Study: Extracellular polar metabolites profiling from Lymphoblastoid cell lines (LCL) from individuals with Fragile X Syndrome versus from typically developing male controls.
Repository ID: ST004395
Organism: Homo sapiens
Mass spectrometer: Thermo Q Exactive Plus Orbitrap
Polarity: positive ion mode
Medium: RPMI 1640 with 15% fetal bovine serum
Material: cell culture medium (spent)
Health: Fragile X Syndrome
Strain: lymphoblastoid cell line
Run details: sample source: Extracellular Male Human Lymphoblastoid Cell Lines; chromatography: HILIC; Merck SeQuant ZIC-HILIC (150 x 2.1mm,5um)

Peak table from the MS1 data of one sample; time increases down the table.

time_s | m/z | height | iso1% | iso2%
371 | 159.989 | 2.7e4 | - | -
372 | 186.112 | 7.3e4 | - | -
374 | 709.512 | 6.2e4 | - | -
374 | 153.077 | 4.7e4 | - | -
374 | 159.100 | 3.9e4 | - | -
375 | 230.113 | 2.4e5 | - | -
375 | 224.112 | 1.4e5 | - | -
375 | 120.066 | 8.6e4 | - | -
375 | 103.087 | 8.0e4 | - | -
375 | 113.112 | 7.0e4 | - | -
375 | 246.094 | 6.5e4 | - | -
375 | 191.092 | 4.0e4 | - | -
375 | 113.082 | 3.6e4 | - | -
375 | 204.223 | 3.4e4 | - | -
375 | 222.962 | 3.2e4 | - | -
377 | 142.123 | 1.4e5 | - | -
377 | 168.077 | 7.1e4 | - | -
377 | 113.104 | 5.1e4 | - | -
377 | 216.196 | 4.9e4 | - | -
378 | 150.077 | 1.3e5 | - | -
378 | 307.110 | 9.0e4 | - | -
378 | 226.012 | 8.8e4 | - | -
378 | 87.044 | 8.7e4 | - | -
378 | 205.131 | 7.6e4 | - | -
378 | 252.144 | 6.4e4 | - | -
378 | 150.091 | 4.2e4 | - | -
378 | 155.093 | 4.2e4 | - | -
378 | 140.143 | 3.0e4 | - | -
380 | 162.112 | 1.1e5 | - | -
380 | 184.889 | 5.9e4 | - | -
380 | 124.041 | 5.4e4 | - | -
380 | 153.138 | 5.4e4 | - | -
380 | 295.128 | 5.4e4 | - | -
380 | 163.112 | 5.0e4 | - | -
380 | 115.954 | 4.5e4 | - | -
380 | 154.912 | 4.1e4 | - | -
381 | 74.024 | 2.7e5 | - | -
381 | 115.964 | 2.4e5 | - | -
381 | 267.058 | 2.3e5 | - | -
381 | 261.144 | 1.4e5 | - | -
381 | 144.927 | 1.1e5 | - | -
381 | 217.068 | 7.3e4 | - | -
381 | 177.113 | 5.9e4 | - | -
381 | 227.086 | 5.2e4 | - | -
381 | 181.014 | 4.8e4 | - | -
381 | 159.157 | 4.8e4 | - | -
381 | 193.108 | 4.5e4 | - | -
381 | 154.050 | 3.5e4 | - | -
381 | 759.219 | 3.4e4 | - | -
381 | 159.986 | 2.9e4 | - | -
382 | 114.104 | 8.1e4 | - | -
382 | 178.107 | 8.1e4 | - | -
382 | 152.057 | 8.0e4 | - | -
382 | 153.041 | 7.2e4 | - | -
382 | 218.986 | 5.0e4 | - | -
382 | 84.056 | 4.7e4 | - | -
382 | 313.175 | 4.7e4 | - | -
382 | 388.341 | 4.4e4 | - | -
382 | 145.076 | 4.3e4 | - | -
382 | 212.084 | 4.3e4 | - | -
382 | 83.050 | 3.6e4 | - | -
382 | 164.107 | 3.3e4 | - | -
382 | 135.066 | 3.0e4 | - | -
384 | 71.050 | 6.4e4 | - | -
385 | 127.050 | 2.5e5 | - | -
385 | 140.118 | 1.9e5 | - | -
385 | 81.070 | 5.7e4 | - | -
385 | 104.067 | 5.0e4 | - | -
385 | 138.091 | 4.4e4 | - | -
385 | 164.128 | 3.9e4 | - | -
385 | 202.118 | 3.9e4 | - | -
385 | 206.102 | 3.9e4 | - | -
385 | 99.067 | 3.7e4 | - | -
385 | 163.123 | 3.7e4 | - | -
387 | 199.015 | 1.7e5 | - | -
387 | 197.004 | 5.7e4 | - | -
387 | 186.008 | 5.6e4 | - | -
387 | 107.061 | 4.8e4 | - | -
387 | 111.067 | 4.5e4 | - | -
387 | 203.052 | 3.8e4 | - | -
387 | 174.149 | 3.8e4 | - | -
387 | 98.984 | 3.7e4 | - | -
388 | 257.074 | 3.6e5 | - | -
388 | 284.196 | 2.4e5 | - | -
388 | 175.022 | 1.7e5 | - | -
388 | 198.123 | 1.2e5 | - | -
388 | 216.084 | 9.3e4 | - | -
388 | 158.081 | 7.0e4 | - | -
388 | 255.024 | 6.2e4 | - | -
388 | 169.133 | 5.4e4 | - | -
388 | 216.098 | 5.2e4 | - | -
388 | 140.071 | 5.0e4 | - | -
388 | 153.066 | 4.8e4 | - | -
388 | 213.159 | 4.6e4 | - | -
388 | 154.123 | 3.5e4 | - | -
388 | 214.118 | 3.3e4 | - | -
388 | 90.055 | 2.8e4 | - | -
390 | 118.090 | 1.7e5 | - | -
390 | 163.098 | 1.2e5 | - | -
390 | 273.048 | 7.2e4 | - | -
